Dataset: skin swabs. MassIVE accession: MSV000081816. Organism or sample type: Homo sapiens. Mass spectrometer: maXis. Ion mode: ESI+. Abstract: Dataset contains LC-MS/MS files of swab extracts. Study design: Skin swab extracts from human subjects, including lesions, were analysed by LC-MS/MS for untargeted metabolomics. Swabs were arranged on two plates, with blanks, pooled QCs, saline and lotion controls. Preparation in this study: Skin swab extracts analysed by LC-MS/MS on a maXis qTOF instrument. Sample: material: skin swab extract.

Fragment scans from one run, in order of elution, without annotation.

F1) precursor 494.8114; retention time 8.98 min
200.2366:33 209.0952:37 213.0937:43 229.8021:48 273.7911:41 273.8453:39 274.8026:70 318.7940:100 337.8153:34 379.8455:41 477.4987:34 489.8377:42 492.4059:41 492.4765:41

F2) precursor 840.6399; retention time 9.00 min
183.1849:14 185.0815:15 227.2016:100 251.2332:12 290.2028:13 322.9449:14 493.7245:11 507.4315:11 535.3310:13 713.5649:12 830.8257:13 837.5782:12 837.6597:11 840.6431:69

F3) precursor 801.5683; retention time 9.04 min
101.0578:4 117.0899:5 157.1218:5 173.1537:4 198.1133:4 227.2029:5 228.1136:5 255.1568:8 389.2459:4 505.3417:5 601.3889:5 640.4429:6 643.3738:4 801.5673:100

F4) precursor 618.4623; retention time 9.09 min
101.0952:11 115.0743:9 115.1121:66 117.0910:100 173.1543:72 174.1552:14 175.1330:55 176.1376:7 231.1955:9 233.1766:42 234.1794:9 291.2192:17 349.2571:14 407.3005:8

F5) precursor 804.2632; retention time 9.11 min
159.1351:60 159.1950:49 175.1519:63 231.1925:61 234.1824:89 323.7226:64 330.2356:58 445.3169:50 498.3474:49 640.4459:66 640.9486:100 801.5676:73 801.6595:54 804.2553:94

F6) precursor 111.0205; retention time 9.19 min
110.0707:100 111.0116:17 111.0596:63 111.0933:19

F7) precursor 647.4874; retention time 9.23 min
101.0967:18 115.1121:46 117.0904:76 157.1218:10 173.1541:100 175.1329:69 231.1945:15 233.1765:28 234.1772:20 291.2204:27 349.2646:17 407.3017:13 408.3089:11 465.3282:10

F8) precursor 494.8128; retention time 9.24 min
149.0234:50 262.7981:40 262.8600:68 272.8048:63 273.7901:44 274.8173:75 274.9311:37 289.7810:40 318.7899:52 426.7954:53 447.3401:42 471.7805:59 471.8082:49 489.8103:100

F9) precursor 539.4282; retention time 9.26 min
81.0736:13 97.1005:12 176.0995:11 238.2569:15 246.8041:15 250.2525:76 268.2708:18 282.2786:70 283.2871:27 504.4743:25 522.4879:100 523.4873:22 537.5295:38 539.4293:51

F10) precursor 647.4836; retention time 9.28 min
99.0807:7 101.0942:11 115.1113:93 117.0911:100 118.0945:8 173.1537:92 174.1590:9 175.1355:59 231.1948:15 233.1754:59 234.1835:9 291.2191:26 347.2812:7 349.2562:11

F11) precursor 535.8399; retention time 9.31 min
246.8140:27 274.8008:78 281.3043:36 282.2779:100 318.7977:65 319.7960:34 361.7965:33 363.7880:45 379.7869:28 408.7849:37 426.8020:32 453.7949:32 471.8040:58 489.8024:29

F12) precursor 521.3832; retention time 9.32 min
120.0410:6 194.1199:5 223.0681:8 270.8224:4 290.8406:4 327.2550:8 350.2541:5 356.2910:4 357.2824:4 375.1901:5 377.2719:13 378.2794:6 473.4296:5 521.3791:100

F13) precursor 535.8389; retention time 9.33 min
172.8595:22 281.2925:19 282.2802:100 283.2843:23 318.7982:49 319.8039:21 363.7889:31 381.8053:22 408.7894:44 426.8018:33 453.7906:32 471.7953:33 487.8031:18 489.8026:48

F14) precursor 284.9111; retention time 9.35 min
116.0837:25 137.1069:18 171.0745:25 174.8611:22 215.8913:100 220.8714:17 228.1307:25 230.8792:24 232.8782:43 235.9022:24 241.0198:20 243.8829:23 261.8895:73 262.8932:26

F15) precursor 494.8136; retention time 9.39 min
172.8628:39 215.7866:32 274.8019:64 318.7660:52 318.7951:100 377.0155:44 381.8078:43 408.7701:36 426.8109:33 453.7846:60 489.7505:40 489.8068:48 490.8058:47 492.7999:33

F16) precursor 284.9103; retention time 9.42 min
193.8812:17 202.8711:16 210.8819:16 215.8908:35 220.8772:33 228.1228:18 238.8980:17 240.2352:21 241.2719:20 243.8857:100 245.8780:38 261.8859:52 263.8900:78 284.9119:20

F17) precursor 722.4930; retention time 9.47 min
327.0760:12 383.1416:32 384.1462:15 439.2036:41 440.2071:21 495.2691:57 496.2686:15 551.3321:45 552.3309:13 607.3873:48 608.3852:15 663.4532:100 664.4631:44 685.4340:17

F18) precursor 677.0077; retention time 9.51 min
101.0962:11 115.0767:19 115.1118:64 117.0907:100 173.1532:50 174.1586:19 175.1319:41 231.1960:21 233.1742:23 291.2163:18 292.2297:13 349.2591:13 407.3040:12 465.3430:7

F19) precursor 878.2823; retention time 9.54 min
211.0055:16 235.1706:17 255.0887:17 273.1835:17 361.7852:16 415.0385:18 579.1243:17 698.9819:25 710.7536:19 716.9612:28 782.9286:16 797.0084:20 853.2523:20 878.2828:100

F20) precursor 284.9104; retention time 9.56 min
101.0699:14 115.9637:13 126.9697:23 220.8705:13 226.1111:16 230.8662:19 241.8910:22 243.8831:100 244.8848:15 245.8876:12 261.8929:61 263.8849:18 279.9108:32 284.9071:27

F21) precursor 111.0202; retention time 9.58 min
90.5046:32 91.5033:27 99.5128:100 111.0234:20

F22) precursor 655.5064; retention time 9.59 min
117.9541:11 247.8863:11 250.2476:9 261.1478:13 284.1362:10 362.2186:8 407.2977:9 419.0850:12 491.0365:11 532.4550:11 581.3624:10 611.9505:9 652.7800:8 655.5117:100

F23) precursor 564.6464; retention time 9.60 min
150.1334:3 187.9876:4 257.1512:3 260.0460:3 282.2754:9 283.2769:4 287.1508:3 299.3081:5 309.3266:4 310.3106:5 328.3375:3 403.9756:3 534.3831:3 564.6456:100

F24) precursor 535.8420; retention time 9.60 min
262.8519:30 274.8015:49 282.2792:44 283.2826:38 299.3010:27 316.7988:31 318.7914:80 361.7967:28 363.7850:54 408.7870:38 426.7920:27 453.7803:50 471.7936:100 489.8190:41

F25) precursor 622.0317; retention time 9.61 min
101.0945:12 229.9335:14 250.9216:15 261.8895:12 273.2209:16 331.9611:12 339.3428:13 351.2921:14 393.9789:16 478.0021:17 540.0070:18 540.0362:14 562.3929:14 622.0372:100

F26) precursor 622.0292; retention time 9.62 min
178.1137:8 257.2574:9 338.2708:7 354.2686:9 364.3587:9 391.9746:7 413.9782:7 455.9763:10 536.5402:8 541.0325:7 619.4101:8 619.4901:8 619.5308:7 622.0316:100

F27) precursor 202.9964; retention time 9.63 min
126.9407:49 133.9787:79 134.9250:14 142.9308:54 151.9856:61 160.9676:52 161.9780:70 178.9555:100 179.9846:46 180.0061:38 185.9791:36 196.9740:89 202.9982:59

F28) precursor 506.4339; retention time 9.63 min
82.9901:61 183.1762:39 183.2092:100 184.2105:83 207.9881:48 265.1947:43 265.2530:40 270.8090:41 287.9773:48 393.0478:51 447.4034:48 466.9880:73 469.2861:49 485.8101:41

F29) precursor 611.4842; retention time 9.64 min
187.1518:11 255.2436:12 300.3192:16 328.8497:13 359.9545:16 361.1337:15 433.9474:12 481.4229:11 550.2251:11 591.5001:15 597.1066:12 608.7669:11 609.3822:12 611.4843:100

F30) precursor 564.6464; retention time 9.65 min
217.1967:3 222.0605:2 227.1995:2 275.0096:2 280.2562:2 282.2831:12 310.3069:5 320.9916:2 327.3239:2 331.8514:3 358.0024:2 383.2798:2 524.0812:2 564.6421:100

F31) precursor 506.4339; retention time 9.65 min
82.9891:32 127.1415:23 141.1598:21 183.2127:98 254.2443:100 265.2065:63 281.2831:33 314.1309:28 400.9999:23 402.8243:22 422.8044:21 468.3123:25 504.0157:28 504.4892:22

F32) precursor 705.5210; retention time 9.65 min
115.1122:100 117.0886:89 173.1514:55 174.1567:20 175.1310:95 176.1333:18 231.1620:34 231.1929:31 233.1738:59 281.0490:21 291.2160:68 292.2178:20 371.0984:21 407.2979:41

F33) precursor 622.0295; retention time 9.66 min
137.0661:8 203.9749:8 221.0816:8 353.2516:8 369.4305:7 393.9696:10 415.3506:8 470.1147:8 477.9798:9 528.4066:10 540.0016:10 558.0050:9 619.5358:11 622.0320:100

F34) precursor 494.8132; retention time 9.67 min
161.0089:25 206.1031:24 228.8026:26 262.8620:25 274.8021:73 289.7842:38 316.8041:33 317.8017:28 318.7918:90 426.7852:38 453.7860:30 471.7991:100 489.8105:71 492.3763:26

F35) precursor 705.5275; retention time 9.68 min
115.0761:18 115.1113:67 117.0907:99 118.0912:8 158.1218:9 173.1532:100 175.1343:49 231.1870:10 233.1745:47 291.2184:36 292.2232:16 407.2947:10 408.3089:9 579.9798:18

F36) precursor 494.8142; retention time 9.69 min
150.1307:50 253.0474:42 274.7982:68 286.0786:50 290.8025:43 291.8018:42 316.7962:68 318.7556:47 318.7985:96 319.7930:77 363.7953:94 408.7888:83 453.7806:100 489.8028:86

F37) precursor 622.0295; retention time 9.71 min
125.0836:13 190.0292:10 208.1230:11 224.9237:10 225.9192:11 234.1799:9 267.9355:12 291.9326:12 351.9594:8 393.9813:8 455.9888:9 493.9979:9 557.3426:9 622.0263:100

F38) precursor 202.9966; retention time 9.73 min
117.9856:23 121.0733:20 132.9629:18 135.9897:20 160.9520:33 161.9277:21 161.9683:100 162.9424:22 163.9734:25 178.9587:20 179.9645:25 186.1129:16 186.1454:19 202.9964:21

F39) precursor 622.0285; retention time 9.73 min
140.0593:7 190.8913:8 214.9907:8 305.0748:7 311.2584:7 312.9365:10 321.0297:7 335.2667:9 336.1038:8 363.7881:8 478.0025:7 540.0007:17 591.8669:8 622.0299:100

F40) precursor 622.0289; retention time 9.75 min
115.0739:7 154.9184:7 225.9314:8 227.9288:8 310.9620:7 331.9547:10 336.9606:10 382.8288:8 383.3232:7 405.2157:7 540.0003:8 578.9528:6 620.5104:7 622.0325:100

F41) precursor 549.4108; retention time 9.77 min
214.0903:11 268.9669:9 288.9083:14 291.2341:17 365.1897:16 395.2196:11 419.3614:10 462.0227:12 469.6769:12 480.8553:9 528.0007:25 538.0200:20 539.4988:21 549.4100:100

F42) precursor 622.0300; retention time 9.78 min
211.2105:11 247.9355:10 268.9881:8 283.2720:9 286.8074:10 341.3080:13 371.9600:9 477.9892:12 486.9272:11 577.0234:13 616.3249:8 618.8339:11 620.4529:9 622.0342:100

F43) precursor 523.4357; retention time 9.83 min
169.8744:17 183.2125:28 199.0714:14 206.9991:15 211.0118:15 266.9341:16 330.8471:22 331.8543:15 340.0648:16 355.9549:15 411.2989:16 481.3675:17 489.1682:14 523.4340:100

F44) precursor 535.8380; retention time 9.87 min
215.7884:35 274.8003:40 282.2774:65 318.7907:68 363.7878:68 379.7799:47 381.7997:59 406.7925:41 408.7912:86 426.7950:36 453.7856:54 471.8000:100 472.7887:36 489.8086:80

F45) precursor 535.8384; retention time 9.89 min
272.8069:49 274.8159:43 282.2793:67 318.7928:74 336.9471:25 363.7919:49 379.7773:28 381.7940:29 408.7837:71 453.7824:51 471.8010:100 487.8177:31 489.8074:64 512.8259:31

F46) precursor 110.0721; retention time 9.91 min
90.5044:16 98.5181:18 99.5145:39 110.0733:100

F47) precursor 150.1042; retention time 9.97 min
91.0537:24 110.0760:18 111.0788:19 123.9779:24 124.0106:28 124.0993:15 134.0722:22 134.0847:27 139.9748:13 140.9321:5 140.9533:38 150.1031:100

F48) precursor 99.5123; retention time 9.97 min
76.9341:16 78.0000:13 78.9993:52 79.9942:20 83.9971:30 84.9963:23 87.0058:43 88.0046:86 89.0025:49 91.0046:36 97.0093:100 98.0024:41

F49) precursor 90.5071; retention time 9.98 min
78.9956:11 79.9997:11 83.0015:8 83.9954:25 84.9948:11 87.0038:43 88.0036:100

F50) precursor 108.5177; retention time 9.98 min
77.0033:16 78.0013:25 81.9525:14 82.0046:20 86.0062:18 87.0048:31 89.0075:24 89.8831:5 90.9555:8 95.0115:22 98.0131:100 98.9349:18 99.0101:18 99.9492:20

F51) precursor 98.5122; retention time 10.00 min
77.9979:100 79.0001:20 79.9963:16 86.0077:27 87.0046:74 88.0024:50 90.0090:8 96.0126:23 97.0084:63

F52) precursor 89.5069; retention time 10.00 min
77.9980:46 78.9999:7 81.9961:3 82.9972:12 83.9963:3 87.0038:100 88.0045:7

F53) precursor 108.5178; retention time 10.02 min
76.9996:21 78.0002:46 82.9977:17 86.0079:23 87.0026:100 89.0098:20 92.9294:4 95.9541:13 97.9288:6 99.0100:24 99.9463:42
